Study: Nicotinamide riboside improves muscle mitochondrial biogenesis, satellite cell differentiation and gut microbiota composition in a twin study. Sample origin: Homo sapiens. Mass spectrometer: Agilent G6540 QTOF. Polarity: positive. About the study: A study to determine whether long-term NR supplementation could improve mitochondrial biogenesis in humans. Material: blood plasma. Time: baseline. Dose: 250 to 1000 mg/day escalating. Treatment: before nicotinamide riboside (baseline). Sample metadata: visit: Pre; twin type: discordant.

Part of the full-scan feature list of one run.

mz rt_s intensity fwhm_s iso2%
437.373 29 3.6e3 2 -
512.271 29 2.9e3 6 -
117.092 29 2.7e3 3 -
430.244 30 2.1e5 2 -
182.058 30 1.6e4 2 -
591.317 30 1.5e4 2 -
165.031 30 9.2e3 2 -
338.181 30 8.9e3 2 -
406.207 30 5.1e3 2 -
344.208 30 4.2e3 4 -
647.236 30 3.4e3 2 -
589.302 30 3.3e3 2 -
900.536 30 2.7e3 2 -
514.286 31 7.7e4 2 -
713.422 31 3.7e4 2 -
249.134 31 3.1e4 2 -
655.316 31 1.3e4 2 -
368.425 31 7.1e3 2 -
136.112 31 7.1e3 12 -
762.412 31 5.7e3 2 -
590.310 31 5.5e3 2 -
470.260 31 4.1e3 2 -
384.310 31 4.0e3 3 -
536.272 31 3.4e3 2 -
266.161 31 3.5e4 2 -
251.186 31 1.3e4 2 -
302.139 31 1.3e4 2 -
428.229 31 6.0e3 2 -
354.101 31 5.6e3 2 -
547.220 31 5.3e3 2 -
468.442 32 5.7e4 2 -
211.144 32 1.5e4 3 -
285.124 32 4.5e3 4 -
301.119 32 4.0e3 4 -
303.195 32 4.0e3 2 -
216.159 32 3.4e3 2 -
153.128 32 3.2e3 3 -
103.955 32 2.9e3 5 -
440.410 32 8.1e4 2 -
242.175 32 1.8e4 2 -
460.255 32 1.2e4 2 -
243.153 32 6.4e3 2 -
396.223 32 4.8e3 2 -
195.088 33 7.4e5 2 1
342.264 33 2.3e4 2 -
363.217 33 1.0e4 2 -
138.066 33 7.3e3 2 -
289.119 33 7.3e3 2 -
193.144 33 6.1e3 2 -
474.271 33 3.5e3 3 -
257.223 33 3.4e3 2 -
498.804 33 2.8e3 3 -
462.358 34 2.2e4 2 -
198.053 34 2.1e4 2 -
850.543 34 1.3e4 4 15
197.129 34 1.1e4 3 -
223.097 34 6.7e3 2 -
370.208 34 6.1e3 2 -
593.334 34 1.7e5 2 -
595.349 34 1.5e5 2 15
591.318 34 6.1e3 3 -
425.776 34 5.2e3 4 -
303.171 34 4.4e3 2 -
470.263 34 3.9e3 3 -
468.248 34 3.9e3 4 -
180.102 34 3.1e3 2 -
751.618 35 1.5e4 2 -
376.314 35 9.4e3 2 -
271.206 35 7.4e3 2 -
625.442 35 7.0e3 2 -
298.201 35 6.5e3 3 -
426.320 35 6.4e3 2 -
442.161 35 3.6e3 2 -
424.306 35 3.5e3 2 -
114.091 35 2.4e6 2 -
227.176 35 2.6e5 2 -
723.588 35 1.5e4 2 -
362.299 35 8.9e3 2 -
776.538 35 7.3e3 3 -
79.054 35 5.2e3 2 -
69.070 35 4.5e3 2 -
96.080 35 4.4e3 2 -
328.285 35 3.8e3 2 -
369.217 35 3.5e3 4 -
330.228 35 3.3e3 4 -
583.255 36 4.6e4 2 -
220.147 36 2.6e4 2 38
210.222 36 1.8e4 2 -
416.229 36 1.8e4 4 -
582.249 36 3.5e3 2 -
333.145 37 2.0e4 4 -
349.140 37 6.0e3 2 -
430.383 37 3.1e3 2 -
340.285 37 3.0e3 4 -
132.102 37 3.0e3 5 -
503.325 37 5.1e4 2 34
252.167 37 1.2e4 2 -
284.171 37 1.2e4 2 -
267.144 37 1.0e4 2 -
253.166 37 3.9e3 2 -
699.406 37 3.4e3 2 -
535.034 37 3.0e3 3 -
358.259 38 4.7e4 2 -
200.165 38 5.6e3 3 -
146.980 38 3.9e3 5 -
700.573 38 2.7e3 2 -
584.262 38 4.9e4 4 -
585.269 38 3.9e4 3 7
665.246 38 2.8e4 3 9
567.363 38 1.1e4 2 -
144.102 38 1.1e4 2 -
166.159 38 1.0e4 2 -
174.112 38 3.2e3 3 -
100.076 39 8.6e4 2 -
181.072 39 2.6e4 4 -
876.683 39 1.2e4 2 -
874.668 39 1.1e4 2 -
878.697 39 7.6e3 2 -
872.650 39 6.6e3 3 -
902.698 39 4.0e3 2 42
226.217 39 4.0e3 2 -
169.097 39 3.9e3 2 -
900.683 39 2.9e3 2 -
818.608 40 2.4e5 2 -
790.577 40 1.6e5 2 -
228.233 40 8.2e4 3 -
816.592 40 4.6e4 2 -
854.570 40 3.3e4 2 -
848.650 40 2.0e4 2 -
856.584 40 2.0e4 2 -
850.667 40 1.7e4 2 19
846.636 40 1.6e4 2 -
860.617 40 1.3e4 2 -
862.632 40 1.0e4 2 -
858.600 40 1.0e4 2 -
844.622 40 6.3e3 2 -
864.646 40 4.4e3 2 -
852.555 40 3.5e3 3 -
810.604 40 1.6e6 2 26
834.604 40 1.3e6 2 30
794.609 40 4.4e5 2 -
792.593 40 3.1e5 2 -
832.589 40 3.1e5 2 -
766.578 40 2.9e5 2 -
768.593 40 2.3e5 2 22
830.572 40 4.6e4 2 -
765.565 40 2.3e4 2 -
130.160 40 1.8e4 2 -
441.168 40 8.8e3 2 -
828.556 40 7.4e3 2 -
806.574 41 3.0e6 2 -
808.588 41 1.7e6 2 -
1588.140 41 1.4e5 2 -
804.558 41 6.1e4 2 -
742.578 41 3.9e4 2 -
1576.171 41 1.9e4 2 70
1550.159 41 1.2e4 2 78
782.573 42 2.6e6 2 -
784.588 42 1.7e6 3 -
786.604 42 1.5e6 3 19
780.558 42 1.0e6 2 -
1566.153 42 1.8e5 2 86
1564.139 42 1.3e5 2 -
184.074 42 2.9e4 4 -
426.360 42 2.0e4 3 -
779.545 42 1.1e4 2 -
1526.147 42 6.0e3 2 97
125.001 42 5.7e3 4 -
716.561 42 4.3e3 4 -
1524.145 42 3.8e3 2 -
758.573 42 5.5e6 2 -
760.587 42 2.8e6 2 10
756.557 42 3.1e5 2 -
1516.138 42 2.7e5 2 -
1540.137 42 1.6e5 2 -
1538.122 42 5.5e4 2 -
1514.120 42 3.6e4 2 -
400.343 42 2.4e4 2 -
754.541 42 1.8e4 2 -
718.571 42 7.7e3 4 94
1512.107 42 7.4e3 2 -
1530.153 42 6.2e3 4 -
775.604 42 5.9e3 3 -
1502.140 42 3.9e3 2 -
1500.135 42 2.7e3 4 -
732.557 43 5.2e5 2 20
730.541 43 8.3e4 2 -
706.539 43 4.5e4 2 10
1490.119 43 4.3e4 2 76
185.129 43 3.0e4 2 -
195.124 43 2.4e4 4 -
704.525 43 2.1e4 2 -
398.327 43 1.4e4 2 -
1488.103 43 8.7e3 2 -
1464.100 43 7.4e3 2 -
396.312 43 4.3e3 2 -
212.149 43 3.3e3 4 -
476.307 43 3.2e3 2 -
1462.085 43 3.0e3 2 -
316.213 43 2.1e5 2 2
370.296 43 1.3e5 2 -
358.296 43 4.3e4 2 -
750.544 43 2.7e4 3 -
272.187 43 2.6e4 2 -
372.311 43 2.5e4 2 -
392.280 43 1.8e4 2 -
749.534 43 1.5e4 2 -
752.555 43 1.1e4 2 -
122.097 43 7.3e3 14 -
678.507 43 6.9e3 2 -
394.296 43 6.8e3 2 -
1508.105 43 5.7e3 2 70
1534.125 43 4.8e3 2 -
360.238 43 3.1e3 3 -
168.124 43 2.7e3 2 -
585.272 44 8.5e4 2 7
368.280 44 4.2e4 2 -
1342.834 44 1.7e4 2 79
356.280 44 1.6e4 4 -
724.527 44 1.1e4 2 -
722.514 44 6.6e3 2 -
1370.862 44 5.6e3 2 -
151.097 44 5.4e3 3 -
1366.832 44 5.4e3 2 103
583.256 44 3.3e3 2 -
800.584 44 3.2e3 4 -
1390.832 44 2.8e3 2 -
599.391 45 6.8e4 3 7
300.200 45 2.8e4 3 -
114.091 45 9.7e3 7 -
726.542 45 5.5e3 2 -
344.280 45 8.6e4 2 3
776.579 45 1.8e4 3 -
366.264 45 1.0e4 3 -
355.202 45 7.0e3 2 -
765.529 45 6.4e3 2 -
342.265 46 1.5e5 2 -
184.170 46 1.6e4 4 -
774.571 46 1.6e4 3 -
555.365 46 6.7e3 2 -
740.524 46 4.3e3 3 -
330.264 46 6.6e3 4 -
138.128 46 4.8e3 2 -
748.543 47 6.2e3 2 -
796.530 47 3.8e3 7 -
463.281 47 3.4e3 2 -
340.250 48 8.8e3 4 -
882.569 48 4.6e3 4 19
327.205 48 4.3e3 3 -
663.454 48 3.1e3 20 -
325.192 48 6.3e4 3 -
441.790 48 1.1e4 5 -
416.352 48 3.8e3 3 -
136.112 49 3.9e3 18 -
116.071 49 3.4e3 2 -
228.196 49 3.3e3 18 -
248.223 49 3.3e3 3 -
316.249 49 2.0e5 4 2
328.249 49 5.5e4 4 11
153.066 49 4.5e4 4 -
140.144 50 1.2e4 4 -
146.081 50 8.8e3 2 -
386.290 50 4.7e3 4 -
482.405 50 4.6e3 44 -
86.060 50 3.1e3 2 -
764.525 50 2.9e3 4 -
338.233 51 5.5e3 4 -
490.352 51 4.7e3 4 -
136.039 51 3.7e3 3 -
314.233 51 8.9e4 4 -
174.149 51 4.2e4 3 -
284.171 51 1.7e4 2 -
267.144 51 9.1e3 2 -
202.180 51 4.0e3 4 -
146.980 51 3.9e3 18 -
384.274 51 2.9e3 4 -
283.201 52 3.5e3 2 -
198.128 52 3.2e3 12 -
190.144 52 3.1e3 4 -
116.071 53 1.0e4 2 -
130.159 53 3.5e3 14 -
124.112 53 3.3e3 2 -
158.154 53 3.3e3 18 -
444.368 53 2.7e3 4 -
442.352 53 6.1e3 4 -
601.265 53 4.3e3 5 13
629.399 53 3.7e3 2 -
310.311 53 3.7e3 12 -
184.170 54 8.0e4 3 -
312.217 54 2.4e4 3 -
160.097 54 7.6e3 3 -
415.280 54 2.9e3 4 -
346.222 54 1.3e4 3 -
146.081 54 6.2e3 3 -
811.669 55 4.3e4 5 -
448.306 55 9.5e3 2 -
300.214 55 7.4e3 4 -
156.138 55 3.4e3 2 -
785.653 56 2.0e4 6 26
809.653 56 9.4e3 5 -
358.260 56 7.9e3 4 -
416.337 56 5.4e3 3 -
799.667 56 3.3e3 6 -
288.218 56 1.4e5 3 2
783.635 56 8.3e3 6 -
414.322 56 6.8e3 4 -
706.589 56 6.5e3 11 -
184.065 56 3.1e3 2 -
310.202 57 1.0e5 4 -
150.058 57 1.9e4 2 4
757.621 57 1.6e4 6 -
86.060 57 7.8e3 2 -
121.051 57 5.9e3 16 -
759.629 57 5.1e3 5 -
438.379 57 4.8e3 155 -
276.198 57 4.6e3 4 -
190.144 57 2.8e3 4 -
922.010 58 7.9e3 19 -
116.107 58 5.8e3 2 -
412.306 58 4.0e3 4 -
666.333 59 2.2e4 3 16
144.982 59 6.9e3 18 -
310.311 59 4.5e3 23 -
330.228 59 3.1e3 3 -
342.185 59 3.0e3 4 -
338.342 59 1.2e4 33 -
274.184 59 9.4e3 2 -
199.108 59 3.9e3 2 -
241.093 59 2.7e3 2 -
729.591 60 7.1e4 4 -
731.604 60 2.8e4 5 10
388.305 60 1.3e4 3 -
727.574 60 7.1e3 5 -
343.295 60 6.5e3 3 -
116.070 60 4.5e3 4 -
386.290 60 2.0e4 3 -
717.589 60 5.4e3 5 14
725.557 60 3.1e3 7 -
284.295 60 2.9e3 37 -
703.576 62 3.4e5 5 9
184.073 62 4.2e3 7 -
121.072 62 5.9e3 3 -
274.201 62 5.2e3 4 -
1406.140 62 3.4e3 4 23
384.274 62 3.0e3 4 -
286.202 63 1.9e5 4 -
61.039 63 3.0e4 3 -
701.560 64 1.5e5 6 -
180.065 64 6.0e3 3 -
689.559 64 2.3e4 5 10
675.544 65 1.1e5 5 9
414.301 66 2.5e4 4 7
673.528 66 1.9e4 5 -
432.311 67 3.4e4 5 5
360.274 67 1.6e4 3 5
899.636 67 4.3e3 4 21
494.358 67 1.1e4 4 -
220.118 67 8.6e3 2 -
488.277 67 3.6e3 5 18
142.122 67 3.4e3 5 -
450.321 68 2.1e4 3 5
358.259 68 8.6e3 3 -
647.512 68 8.1e3 4 12
120.065 68 4.7e3 4 -
234.178 69 3.9e3 4 -
467.349 69 3.5e3 4 -
284.186 69 3.4e3 4 -
139.050 69 2.9e3 4 -
508.375 70 3.6e3 4 -
146.980 70 3.4e3 17 -
260.186 70 4.0e4 3 2
192.160 70 1.2e4 4 -
302.196 71 3.7e3 3 -
568.339 71 2.0e4 4 -
506.360 71 4.5e3 4 -
570.354 72 5.8e3 4 -
544.340 73 4.3e4 4 -
546.354 73 2.1e4 4 -
524.372 74 2.1e5 4 5
144.982 74 6.8e3 17 -
1047.733 74 2.9e3 2 -
522.357 75 2.1e5 4 -
480.345 75 4.9e4 4 5
1045.719 75 3.8e3 3 -
593.333 75 3.8e4 4 19
542.324 75 1.8e4 4 -
591.318 76 3.8e4 4 -
592.469 76 3.8e3 4 -
510.355 76 6.9e3 4 8
118.122 76 3.6e3 2 -
520.340 77 2.2e5 3 -
496.340 78 1.1e6 3 4
991.672 78 6.2e4 3 16
332.243 78 5.5e4 3 4
1015.671 78 1.5e4 3 -
478.329 78 4.4e3 4 -
552.401 78 3.6e3 4 -
184.073 79 1.8e4 4 -
550.386 79 1.4e4 3 -
518.322 79 1.1e4 4 -
